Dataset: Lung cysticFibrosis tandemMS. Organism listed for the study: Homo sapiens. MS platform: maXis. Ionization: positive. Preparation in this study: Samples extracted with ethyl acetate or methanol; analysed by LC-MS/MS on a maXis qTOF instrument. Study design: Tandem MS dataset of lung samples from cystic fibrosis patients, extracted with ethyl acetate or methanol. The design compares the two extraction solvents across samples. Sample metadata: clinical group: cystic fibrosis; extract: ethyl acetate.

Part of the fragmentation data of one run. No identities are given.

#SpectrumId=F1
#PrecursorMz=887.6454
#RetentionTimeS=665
#mz	Rel. Int.
226.954	22
430.914	17
455.315	100
455.361	15
456.313	28
457.318	16
497.380	16
819.520	14
821.511	14
885.686	17
//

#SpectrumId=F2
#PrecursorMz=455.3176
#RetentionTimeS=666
#mz	Rel. Int.
215.827	3
270.137	3
289.090	3
329.163	3
413.253	5
413.322	4
419.255	4
453.218	5
453.283	7
455.312	100
//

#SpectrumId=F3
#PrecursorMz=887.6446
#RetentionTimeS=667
#mz	Rel. Int.
226.955	10
289.825	6
398.929	6
455.311	100
456.317	30
457.297	6
816.525	7
883.617	7
885.668	16
887.654	8
//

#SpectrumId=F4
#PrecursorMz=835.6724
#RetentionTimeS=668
#mz	Rel. Int.
146.980	19
173.082	14
226.951	100
294.934	16
362.922	18
455.310	18
566.881	14
652.594	14
702.861	35
771.473	24
//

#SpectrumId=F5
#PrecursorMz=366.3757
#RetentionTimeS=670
#mz	Rel. Int.
112.120	6
137.140	8
153.130	6
254.252	10
269.281	7
282.283	10
331.339	10
349.348	14
350.358	7
366.376	100
//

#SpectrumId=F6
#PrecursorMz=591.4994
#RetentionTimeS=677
#mz	Rel. Int.
133.086	35
173.078	58
226.953	26
458.939	35
525.289	71
526.298	30
573.397	43
589.395	31
589.442	34
591.497	100
//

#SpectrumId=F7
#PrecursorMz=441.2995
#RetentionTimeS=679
#mz	Rel. Int.
139.085	10
274.942	10
325.111	9
340.198	11
357.073	11
358.220	9
438.235	21
439.236	9
439.776	10
441.296	100
//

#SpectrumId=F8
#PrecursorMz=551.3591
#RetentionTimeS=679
#mz	Rel. Int.
226.955	16
265.264	11
276.154	11
298.210	12
304.968	12
425.229	13
481.262	20
536.499	12
548.898	16
551.354	100
//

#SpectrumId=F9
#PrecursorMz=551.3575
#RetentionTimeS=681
#mz	Rel. Int.
173.084	10
215.088	13
226.959	8
355.705	9
358.811	9
443.656	10
465.242	13
481.260	20
482.268	17
551.352	100
//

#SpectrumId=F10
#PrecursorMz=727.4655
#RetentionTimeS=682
#mz	Rel. Int.
174.960	6
226.944	10
318.960	7
591.490	11
592.504	8
657.365	7
685.446	8
713.487	7
723.497	10
727.461	100
//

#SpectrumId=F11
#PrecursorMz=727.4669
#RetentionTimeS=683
#mz	Rel. Int.
250.893	7
505.511	7
591.496	15
657.358	7
658.610	7
684.465	8
694.935	9
724.512	11
725.448	8
727.460	100
//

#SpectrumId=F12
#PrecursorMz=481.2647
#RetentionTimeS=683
#mz	Rel. Int.
188.101	9
274.886	8
426.683	9
441.229	8
441.298	27
465.900	8
467.374	8
476.280	8
479.244	11
481.263	100
//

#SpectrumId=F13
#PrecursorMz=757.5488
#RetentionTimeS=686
#mz	Rel. Int.
226.952	18
310.072	9
420.884	13
487.008	9
622.541	9
692.531	14
728.440	9
749.058	10
755.458	24
757.545	100
//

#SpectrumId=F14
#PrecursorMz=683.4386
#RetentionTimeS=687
#mz	Rel. Int.
130.971	5
219.811	5
233.081	5
479.311	4
601.304	5
617.512	31
618.517	16
681.406	5
681.582	4
683.433	100
//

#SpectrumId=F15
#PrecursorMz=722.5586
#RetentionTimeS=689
#mz	Rel. Int.
158.961	11
184.071	8
247.200	12
274.134	9
281.055	9
291.241	7
591.481	9
658.611	11
720.465	8
722.553	100
//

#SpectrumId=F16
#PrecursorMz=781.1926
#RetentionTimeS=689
#mz	Rel. Int.
149.065	10
173.084	11
184.071	18
226.951	16
240.092	10
339.281	9
371.100	10
430.084	10
694.421	10
781.184	100
//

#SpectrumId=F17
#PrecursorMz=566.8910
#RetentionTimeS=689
#mz	Rel. Int.
158.965	48
226.952	89
294.937	32
362.927	68
430.909	100
431.927	22
529.812	16
565.284	16
565.336	35
565.391	24
//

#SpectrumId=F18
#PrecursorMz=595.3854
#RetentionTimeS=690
#mz	Rel. Int.
149.099	8
155.071	10
158.964	12
173.084	8
414.815	10
471.261	13
525.290	13
592.507	18
593.503	12
595.381	100
//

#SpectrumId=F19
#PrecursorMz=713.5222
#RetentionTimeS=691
#mz	Rel. Int.
135.113	11
161.021	10
226.948	13
301.027	11
308.892	14
646.560	10
709.560	12
709.936	11
711.435	24
713.515	100
//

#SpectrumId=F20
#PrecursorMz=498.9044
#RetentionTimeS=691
#mz	Rel. Int.
193.161	11
219.130	11
226.951	100
250.257	11
260.047	12
362.923	24
413.265	11
455.307	11
457.319	11
495.571	13
//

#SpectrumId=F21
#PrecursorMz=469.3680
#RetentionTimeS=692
#mz	Rel. Int.
129.986	15
186.804	5
200.956	5
265.963	20
283.177	6
336.940	5
351.101	7
383.176	5
467.366	5
469.365	100
//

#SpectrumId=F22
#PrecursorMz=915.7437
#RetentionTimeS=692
#mz	Rel. Int.
158.965	4
226.952	11
445.376	4
469.255	6
469.362	100
470.369	18
471.375	5
472.285	4
912.643	4
915.743	4
//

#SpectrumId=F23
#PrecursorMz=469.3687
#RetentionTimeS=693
#mz	Rel. Int.
129.989	4
199.056	3
226.950	7
265.961	8
379.408	3
402.800	4
452.479	3
465.187	3
466.303	4
469.364	100
//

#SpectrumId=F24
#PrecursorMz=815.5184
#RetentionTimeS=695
#mz	Rel. Int.
184.072	22
206.109	9
226.948	18
266.958	9
584.880	9
643.538	9
746.494	9
812.337	11
813.497	11
815.511	100
//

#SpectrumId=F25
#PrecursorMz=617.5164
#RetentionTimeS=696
#mz	Rel. Int.
135.083	9
176.117	10
257.132	10
257.244	9
291.232	9
480.989	10
489.196	10
550.279	9
614.330	26
617.509	100
//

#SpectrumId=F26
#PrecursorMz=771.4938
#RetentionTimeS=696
#mz	Rel. Int.
158.964	12
184.072	27
195.001	12
226.950	46
430.912	14
498.897	12
566.895	10
634.861	11
768.593	13
771.487	100
//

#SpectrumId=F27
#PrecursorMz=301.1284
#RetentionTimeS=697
#mz	Rel. Int.
133.090	9
160.085	10
164.008	10
165.016	10
236.844	10
255.069	11
299.148	11
299.196	9
299.234	10
301.124	100
//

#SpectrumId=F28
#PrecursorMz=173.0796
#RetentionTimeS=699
#mz	Rel. Int.
101.033	5
130.162	6
150.973	4
155.056	4
158.098	4
171.074	5
173.079	100
//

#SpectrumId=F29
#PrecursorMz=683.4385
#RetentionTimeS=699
#mz	Rel. Int.
226.956	7
336.725	7
598.426	7
613.344	10
617.511	73
618.512	28
618.633	8
619.526	7
681.429	8
683.433	100
//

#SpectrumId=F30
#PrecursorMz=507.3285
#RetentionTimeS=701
#mz	Rel. Int.
254.149	43
280.255	45
298.172	43
298.210	42
437.242	100
438.233	49
441.755	46
463.245	45
469.322	67
505.398	43
//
